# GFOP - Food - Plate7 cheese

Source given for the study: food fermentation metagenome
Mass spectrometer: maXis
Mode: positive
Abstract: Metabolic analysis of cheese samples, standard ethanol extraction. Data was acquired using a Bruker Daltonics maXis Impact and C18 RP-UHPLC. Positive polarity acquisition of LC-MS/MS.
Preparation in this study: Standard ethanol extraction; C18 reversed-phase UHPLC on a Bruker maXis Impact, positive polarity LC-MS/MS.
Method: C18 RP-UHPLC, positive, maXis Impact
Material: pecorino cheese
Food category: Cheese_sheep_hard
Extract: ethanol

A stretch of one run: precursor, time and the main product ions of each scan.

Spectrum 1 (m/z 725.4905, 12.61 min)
176.065:5 591.494:10 657.507:8 658.509:4 685.442:9 686.447:8 725.494:100

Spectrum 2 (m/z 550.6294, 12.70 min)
135.001:6 550.632:100

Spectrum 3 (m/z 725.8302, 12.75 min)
657.505:2 685.436:4 686.448:3 725.831:100

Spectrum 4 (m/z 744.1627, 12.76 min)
200.121:6 725.496:11 725.818:12 726.171:7 729.153:7 744.160:100

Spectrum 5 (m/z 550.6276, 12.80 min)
135.005:6 282.312:6 550.628:100
